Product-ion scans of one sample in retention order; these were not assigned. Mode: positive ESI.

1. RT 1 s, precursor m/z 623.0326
540.007 100
623.031 93
477.987 38
558.017 34
475.992 24
455.986 21
393.969 21
413.975 15
415.971 13
541.008 13
331.953 12
351.958 9
457.982 8
289.941 7

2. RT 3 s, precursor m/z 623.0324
540.004 100
623.032 96
477.990 40
558.016 35
475.993 19
393.968 19
455.986 19
415.971 14
541.011 14
413.975 14
331.951 11
351.959 9
457.981 8
289.942 7

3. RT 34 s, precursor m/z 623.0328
540.004 100
623.030 91
477.986 34
558.019 32
475.992 28
455.987 20
393.970 20
415.974 18
413.975 14
331.953 13
289.942 11
541.014 10
351.958 8
329.957 7

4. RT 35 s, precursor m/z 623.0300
540.006 100
623.033 97
477.989 39
558.018 27
393.970 23
475.994 22
455.984 18
541.005 15
415.971 14
351.953 10
413.976 9
331.951 8
457.982 7
289.937 6

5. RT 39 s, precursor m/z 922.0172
922.013 100
296.065 6
175.128 6
241.978 5
241.999 5
171.055 5
289.028 5
365.001 5
400.934 5
677.946 5
258.083 5
280.086 4
227.031 4

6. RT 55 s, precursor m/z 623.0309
540.006 100
623.034 96
477.990 46
558.018 33
475.992 27
393.971 22
455.987 19
415.971 16
413.978 16
331.951 13
541.010 12
351.959 9
289.942 9
457.986 9

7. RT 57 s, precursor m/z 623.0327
623.033 100
540.005 93
477.990 42
558.015 29
475.992 23
393.973 19
455.988 17
413.975 14
415.971 12
331.950 11
541.011 9
289.942 8
351.958 7
457.982 6

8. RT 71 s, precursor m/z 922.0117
922.013 100
789.979 6
175.121 4
677.932 2
244.084 2
391.142 2
499.239 2

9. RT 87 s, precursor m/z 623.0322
540.005 100
623.031 96
477.987 42
558.015 37
475.992 24
393.971 23
455.986 20
413.977 17
415.969 15
331.951 15
541.007 12
351.958 11
353.955 7
478.986 6

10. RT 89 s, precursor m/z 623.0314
540.006 100
623.032 86
477.990 38
558.018 30
393.969 25
475.993 22
455.988 19
413.976 15
415.971 13
331.954 11
541.008 11
289.943 8
351.959 8
457.982 6

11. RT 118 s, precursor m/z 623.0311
540.006 100
623.031 92
477.991 42
558.017 35
475.993 27
393.971 24
455.987 21
413.975 19
415.971 17
331.955 13
541.010 11
351.960 10
457.982 8
289.944 7

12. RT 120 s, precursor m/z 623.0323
540.006 100
623.031 91
477.990 43
558.018 35
393.971 24
475.994 24
455.989 22
413.977 15
331.953 13
415.972 13
541.009 12
351.958 11
289.945 7
269.939 6

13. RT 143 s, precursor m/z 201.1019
201.099 100
173.070 52
134.062 20
199.118 20
114.068 17
146.062 9
100.078 9
119.054 6
145.073 6
153.077 6
147.047 6
97.071 6
140.917 5
168.082 5

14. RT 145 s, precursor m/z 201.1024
201.100 100
173.072 25
199.125 14
114.067 9
160.067 6
119.050 6
154.125 6
119.031 6
123.058 5
134.065 5
156.072 5
106.066 4

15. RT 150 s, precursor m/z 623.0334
540.008 100
623.032 88
477.987 36
558.018 33
475.992 23
393.969 21
455.986 18
413.979 15
415.974 13
541.012 12
331.953 11
289.943 8
351.957 8
457.983 8

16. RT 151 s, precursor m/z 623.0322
540.005 100
623.031 86
477.988 40
558.013 32
393.969 24
475.994 21
455.987 14
415.972 14
413.977 13
541.008 12
331.957 10
351.959 7
457.982 7
289.945 7

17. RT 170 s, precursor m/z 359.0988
193.004 100
235.044 25
211.017 16
174.992 15
156.981 13
253.057 10
315.204 9
217.053 8
223.093 7
159.000 7
211.078 7
183.109 7
195.088 6
217.024 6

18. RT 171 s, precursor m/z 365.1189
205.044 100
162.997 24
181.011 12
263.011 12
163.983 6
203.092 6
207.043 6
182.012 6
202.094 5
258.107 5
167.086 5
363.145 5
164.005 5
223.139 5

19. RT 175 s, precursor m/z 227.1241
171.094 100
227.125 69
148.040 45
199.089 28
97.074 26
185.104 25
181.076 24
225.165 22
157.079 21
166.054 21
186.118 21
148.071 21
163.107 20
98.056 20

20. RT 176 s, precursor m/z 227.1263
192.982 100
186.087 66
136.079 55
180.082 54
123.003 50
210.986 47
133.095 43
116.066 42
171.090 42
225.154 41
142.080 41
145.083 40
167.031 40
220.051 40

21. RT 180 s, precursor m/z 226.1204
226.121 100
138.067 7
198.089 7
130.063 6
182.105 6
193.980 6
97.080 6
167.118 5
208.107 5
131.075 5
136.099 5
123.051 4
157.096 4
165.064 4

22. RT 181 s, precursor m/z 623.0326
540.007 100
623.031 87
477.989 45
558.016 35
475.995 27
455.986 25
393.970 22
413.978 14
415.970 14
331.954 14
351.960 11
541.007 11
289.941 7
457.985 6

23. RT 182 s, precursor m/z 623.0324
540.006 100
623.033 88
477.988 39
558.017 37
393.970 25
475.993 24
455.988 20
415.969 14
413.975 13
331.951 13
541.006 12
351.959 10
457.979 8
353.955 7

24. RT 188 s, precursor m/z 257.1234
170.095 100
196.110 19
213.137 17
171.100 15
168.084 13
194.086 13
110.069 10
136.051 8
167.074 8
156.083 7
136.080 7
209.085 7
186.100 6
193.135 6

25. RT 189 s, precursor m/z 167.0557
151.025 100
133.014 50
167.054 37
152.027 33
149.033 17
120.082 16
134.017 13
106.031 13
134.058 12
138.069 12
152.081 12
125.094 11
132.949 11
132.983 11

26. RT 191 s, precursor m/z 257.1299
170.097 100
213.133 17
171.095 11
168.078 11
196.118 8
186.100 8
194.104 7
169.088 7
255.123 6
209.103 5
166.083 5
132.980 5
150.055 5
255.097 5

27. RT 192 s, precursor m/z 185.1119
169.032 100
118.064 76
157.080 40
170.060 27
170.103 25
171.037 25
151.027 23
167.055 21
183.089 19
104.045 18
111.058 17
103.044 17
144.066 17
113.961 16

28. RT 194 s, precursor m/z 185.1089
185.106 100
157.074 29
169.035 6
158.078 5
183.092 5
167.063 4
127.060 3
151.016 3
118.067 3
156.069 3
110.068 3
103.050 3
118.940 3
113.091 3

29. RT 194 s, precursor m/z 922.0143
922.015 100
677.973 3
511.227 3
289.181 3
342.122 3
533.177 2
393.195 2
385.112 2

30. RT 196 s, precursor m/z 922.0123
922.013 100
789.989 4
618.214 3
677.983 3
677.939 3
128.143 2
876.449 2

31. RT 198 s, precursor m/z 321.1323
241.096 100
226.073 44
256.097 32
283.108 21
255.114 18
242.104 17
213.101 17
240.090 15
227.115 14
212.097 13
229.095 12
227.076 10
198.080 8
199.092 6

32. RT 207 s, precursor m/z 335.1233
229.097 100
248.981 94
271.108 69
188.071 53
266.992 45
162.054 42
230.099 28
202.085 27
243.111 21
194.954 20
109.030 14
160.076 14
230.972 13
136.076 13

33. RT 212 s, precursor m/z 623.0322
540.006 100
623.032 88
477.987 39
558.017 32
455.988 23
475.991 22
393.969 20
413.975 17
415.973 15
331.952 13
541.012 12
351.961 9
125.991 7
289.938 7

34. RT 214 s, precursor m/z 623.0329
540.007 100
623.033 93
477.990 41
558.016 32
393.969 21
475.994 20
455.988 17
413.974 14
415.971 13
541.005 11
331.953 11
351.961 10
457.982 8
289.943 6

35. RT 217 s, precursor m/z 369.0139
339.220 100
308.116 74
343.024 67
340.224 65
248.978 63
211.063 57
276.987 57
157.005 56
247.924 53
175.143 51
250.934 50
119.089 49
176.057 48
289.980 47

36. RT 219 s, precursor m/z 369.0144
303.098 100
367.193 90
199.981 79
343.191 73
343.119 70
314.100 69
332.110 66
323.117 66
218.005 63
290.943 63
297.101 58
343.022 56
250.938 54
278.035 54

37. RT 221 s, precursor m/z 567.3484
552.233 100
534.216 30
302.080 26
553.233 24
532.191 22
550.213 18
156.144 17
126.019 16
459.030 16
181.092 15
506.240 15
281.232 14
385.190 14
503.159 14

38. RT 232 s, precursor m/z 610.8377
256.126 100
327.163 36
199.108 31
552.208 26
300.116 25
238.116 21
371.151 21
181.095 20
129.100 19
175.117 18
243.098 18
309.155 18
570.229 15
199.087 15

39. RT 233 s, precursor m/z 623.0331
540.006 100
623.031 93
477.989 39
558.016 34
475.994 26
393.970 21
455.987 20
415.973 15
413.978 15
541.007 12
331.953 11
351.957 8
289.944 6
457.985 6

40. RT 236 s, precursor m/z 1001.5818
480.277 100
450.266 35
481.282 29
462.266 11
498.287 10
451.264 9
482.271 7
468.274 5
452.268 5
337.251 3
126.023 3
463.267 3
499.284 2
516.287 2

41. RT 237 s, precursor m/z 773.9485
480.276 100
481.280 29
498.287 13
462.266 9
482.277 9
516.298 6
499.290 4
463.269 2
337.252 2

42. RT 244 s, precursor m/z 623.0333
540.006 100
623.031 100
477.988 43
558.017 35
475.993 25
393.970 24
455.988 22
413.974 15
415.971 15
331.953 14
541.007 10
351.960 9
289.943 8
457.984 7

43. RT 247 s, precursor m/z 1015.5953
464.281 100
480.276 39
465.283 31
482.289 17
481.279 13
466.282 9
462.267 5
498.290 5
522.283 5
483.294 4
500.299 4
478.261 3
201.163 2
499.293 2

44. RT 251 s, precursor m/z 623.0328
623.033 100
540.006 97
477.988 39
558.016 34
393.969 26
475.995 21
455.985 19
413.978 14
331.951 11
541.008 11
415.973 11
351.961 10
457.983 7
289.945 7

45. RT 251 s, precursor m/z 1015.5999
464.282 100
480.277 37
465.285 33
482.290 16
481.279 10
466.282 9
522.286 9
483.296 5
523.287 4
498.281 4
462.267 3
504.276 3
500.305 3
339.266 3

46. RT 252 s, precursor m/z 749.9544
464.281 100
465.284 31
482.292 11
466.282 9
483.294 4
339.267 3
500.304 2

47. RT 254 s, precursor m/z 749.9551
464.281 100
465.284 29
482.291 12
466.281 9
483.295 4
339.267 4

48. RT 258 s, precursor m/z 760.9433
464.281 100
522.284 49
465.285 26
504.270 20
486.266 17
523.288 14
482.290 12
466.284 8
480.277 7
487.264 6
505.277 6
524.283 6
483.296 4
500.305 3

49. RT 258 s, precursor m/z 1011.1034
464.281 100
522.286 53
482.291 42
465.285 29
523.289 17
500.303 16
483.294 13
480.275 12
466.281 9
999.604 7
504.280 7
524.288 5
1000.609 5
498.285 5

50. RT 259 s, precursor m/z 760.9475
464.281 100
522.285 56
465.284 27
504.276 27
523.290 17
486.263 16
482.291 13
466.281 10
505.277 8
487.266 7
480.276 5
483.296 5
339.268 5
524.291 4

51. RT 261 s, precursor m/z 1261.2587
464.281 100
482.292 51
522.286 38
465.283 30
500.303 23
999.605 18
483.297 17
1000.613 11
523.289 10
466.281 10
1001.611 6
501.305 6
484.295 6
1021.587 5

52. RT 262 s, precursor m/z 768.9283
464.281 100
465.285 33
466.283 11
522.291 10
482.289 8
486.267 6
504.267 5
502.232 5
339.263 5
523.289 4
269.127 4
483.294 3
201.164 3
126.023 3

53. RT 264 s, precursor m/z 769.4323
464.282 100
465.286 35
522.291 13
482.287 9
466.282 8
502.235 7
486.265 7
523.293 5
504.263 4
208.062 4
269.128 4
339.263 4
201.165 3
467.272 3

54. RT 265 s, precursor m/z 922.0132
922.014 100
464.280 10
261.165 3
403.164 3
422.254 3
677.971 3
482.294 2
789.929 2
420.228 2
465.280 2
191.110 2
378.256 2
790.004 2
790.994 2

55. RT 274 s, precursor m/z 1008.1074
464.281 100
522.284 60
482.293 45
465.283 29
500.304 18
523.289 16
466.281 16
483.295 13
999.604 10
1000.614 8
501.304 7
504.274 6
484.297 6
467.281 6

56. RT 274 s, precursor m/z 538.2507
538.250 100
520.235 15
502.225 7
521.229 4
503.255 3
217.155 2
504.225 2
517.234 2
201.166 2
482.249 2
130.072 2
478.278 1
522.234 1
203.147 1

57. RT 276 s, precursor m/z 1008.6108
464.281 100
522.283 62
482.292 49
465.283 29
500.303 22
523.287 19
483.292 16
999.598 9
466.287 8
480.274 7
504.277 6
484.292 6
501.305 5
1000.612 5

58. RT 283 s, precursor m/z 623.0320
540.006 100
623.030 92
477.990 41
558.016 36
475.993 25
393.967 23
455.989 21
331.952 15
413.976 14
415.970 13
541.004 11
351.959 10
287.947 7
457.978 7

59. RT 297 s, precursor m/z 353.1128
195.013 100
130.066 94
204.018 43
149.025 40
269.034 25
223.039 25
209.030 21
186.005 19
240.995 19
243.055 18
196.010 11
287.039 10
167.998 9
205.012 6

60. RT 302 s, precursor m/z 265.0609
189.031 100
265.060 68
152.060 32
153.067 25
159.021 17
233.027 11
168.021 9
171.080 9
171.020 8
190.034 8
215.023 8
168.055 7
169.068 5
243.056 5

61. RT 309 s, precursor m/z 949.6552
522.323 100
523.325 25
520.311 22
502.294 17
540.336 11
283.240 10
538.327 8
521.309 7
536.310 6
464.283 6
503.309 5
343.264 5
539.333 4
284.244 4

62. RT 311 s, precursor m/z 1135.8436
343.261 100
344.264 20
361.272 16
325.250 10
362.273 4
345.272 3
343.175 3
326.251 2

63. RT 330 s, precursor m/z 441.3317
121.101 100
175.151 84
253.193 79
173.130 71
184.073 70
201.162 62
108.080 59
95.088 57
191.144 55
361.230 49
400.294 49
438.394 49
116.060 48
183.094 47

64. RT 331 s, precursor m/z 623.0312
623.032 100
540.004 94
477.988 40
558.014 33
393.969 29
475.994 24
455.988 21
415.971 20
413.977 16
331.952 13
541.004 12
351.962 11
457.982 7
329.956 7

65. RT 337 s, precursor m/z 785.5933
357.275 100
184.073 90
358.281 28
358.245 13
149.129 10
215.180 8
142.934 7
247.171 7
207.141 6
561.281 6
243.217 5
195.138 5
275.199 5
359.295 5

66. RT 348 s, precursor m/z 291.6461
184.073 100
178.084 41
234.147 30
228.980 27
216.981 20
104.108 20
240.102 18
131.002 13
235.146 13
246.985 12
167.027 12
244.026 11
112.990 10
210.970 10

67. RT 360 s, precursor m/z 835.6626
509.086 100
509.588 62
518.091 45
364.061 31
518.594 29
510.090 22
373.067 19
519.094 9
355.055 9
510.591 6
529.600 5
346.051 4
530.101 4
512.096 4

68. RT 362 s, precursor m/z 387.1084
327.076 100
233.036 16
328.081 16
153.069 10
251.046 8
343.025 5
152.062 5
229.100 4
349.060 4
248.980 3
255.212 3
325.013 2
228.090 2
234.038 2

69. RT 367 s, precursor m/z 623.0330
540.005 100
623.033 94
299.121 67
477.986 37
558.014 35
393.967 25
475.988 25
327.075 23
455.986 22
349.057 16
415.973 16
413.977 13
541.012 13
331.952 12

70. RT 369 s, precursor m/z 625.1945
622.031 100
299.123 49
623.033 38
540.002 17
245.078 15
300.127 9
558.014 8
477.993 7
349.056 7
541.001 7
475.996 5
393.964 4
415.966 3
455.991 3

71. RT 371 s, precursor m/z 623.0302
540.005 100
623.032 97
477.986 47
558.013 34
299.123 30
455.986 28
393.966 27
475.993 25
415.971 15
331.950 15
541.008 14
327.079 12
413.979 12
351.957 11

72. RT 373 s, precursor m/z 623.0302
540.006 100
623.034 80
558.016 36
477.993 35
393.974 27
475.997 24
415.967 16
455.984 13
541.012 13
351.964 11
331.950 10
289.946 8
413.974 8
299.125 8

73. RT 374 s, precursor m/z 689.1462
363.074 100
349.058 71
365.135 35
364.078 20
350.061 13
366.137 6
381.086 4
341.095 3
367.068 3
342.097 3
328.079 2
351.346 2

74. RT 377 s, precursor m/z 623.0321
540.006 100
623.032 92
477.990 37
558.016 28
455.986 20
475.986 19
393.968 17
413.974 16
415.974 16
541.010 13
331.950 11
351.961 10
333.932 7
559.027 6

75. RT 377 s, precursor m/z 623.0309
540.006 100
623.031 78
477.991 41
558.019 37
393.970 24
475.993 23
413.975 20
455.987 20
415.972 15
331.953 13
541.011 11
351.961 9
184.075 7
287.945 7

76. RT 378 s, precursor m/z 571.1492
245.078 100
184.073 59
349.065 40
246.079 17
142.937 7
185.133 7
350.057 7
243.135 7
245.156 5
161.142 5
403.034 5
104.103 4
106.060 4
389.316 4

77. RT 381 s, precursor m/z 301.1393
301.137 100
271.086 17
149.044 6
253.072 6
215.021 6
229.007 4
184.010 4
271.032 4
260.021 4
165.041 4
272.093 3
297.066 3
216.019 3
185.070 3

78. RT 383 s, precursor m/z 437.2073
297.063 100
195.013 41
315.073 37
353.125 36
241.002 30
409.189 28
271.084 24
427.070 22
223.044 15
204.019 15
371.005 15
259.012 14
283.086 12
251.074 11

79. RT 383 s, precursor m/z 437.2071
297.062 100
195.013 52
315.074 45
353.124 40
241.001 35
271.084 31
409.189 30
427.070 23
371.005 19
283.087 17
204.017 17
223.043 16
298.064 16
259.011 15

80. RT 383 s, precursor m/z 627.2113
301.139 100
302.143 17
349.058 16
350.060 3

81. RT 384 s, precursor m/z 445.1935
351.090 100
413.029 78
149.022 70
238.962 61
295.026 37
228.980 36
342.990 35
324.981 33
193.995 31
283.028 29
381.035 26
443.107 25
105.035 25
203.000 24

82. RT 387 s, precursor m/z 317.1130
271.084 100
297.063 75
241.000 56
215.022 34
315.070 33
253.078 20
298.068 18
167.059 16
259.010 15
217.055 15
197.012 14
272.087 13
294.104 12
279.062 12

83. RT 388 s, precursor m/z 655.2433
301.140 100
327.078 39
377.089 26
302.140 12
328.079 9
375.247 8
184.066 6
378.089 6
375.205 3
266.953 3
331.214 2
377.240 2
331.240 2
251.047 2

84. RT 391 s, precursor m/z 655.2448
301.142 100
327.077 99
375.250 55
331.221 34
377.092 33
184.074 28
376.258 22
328.079 22
302.138 20
375.207 16
653.401 10
378.091 8
376.183 7
377.259 7

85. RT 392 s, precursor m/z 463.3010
294.313 100
463.300 35
312.323 21
392.293 7
155.006 6
295.314 5
297.064 3
448.320 3

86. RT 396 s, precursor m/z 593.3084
315.154 100
301.139 49
316.158 19
302.143 10
245.078 3

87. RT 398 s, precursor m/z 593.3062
315.154 100
301.139 50
316.159 20
302.143 11
245.078 4

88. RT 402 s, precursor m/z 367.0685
261.071 100
364.305 86
327.075 85
364.327 78
165.071 72
166.076 65
251.041 64
365.337 45
233.032 44
301.144 42
153.073 41
279.072 38
243.055 36
256.118 34

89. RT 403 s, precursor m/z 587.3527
301.139 100
309.201 61
302.143 17
310.205 10
303.148 2

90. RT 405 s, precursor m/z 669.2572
301.138 100
391.106 81
327.074 68
392.107 23
302.148 23
328.076 12
184.070 10
345.240 6
302.104 5
389.217 4
389.265 4
341.166 4
230.105 4
409.110 4

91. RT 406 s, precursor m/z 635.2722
309.201 100
349.054 22
310.206 17
301.137 11
358.230 9
311.193 7
184.076 7
357.230 6
221.156 6
350.053 5
327.070 5
311.246 5
354.186 4
315.075 4

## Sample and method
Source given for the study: animalia
Acquired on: maXis
Preparation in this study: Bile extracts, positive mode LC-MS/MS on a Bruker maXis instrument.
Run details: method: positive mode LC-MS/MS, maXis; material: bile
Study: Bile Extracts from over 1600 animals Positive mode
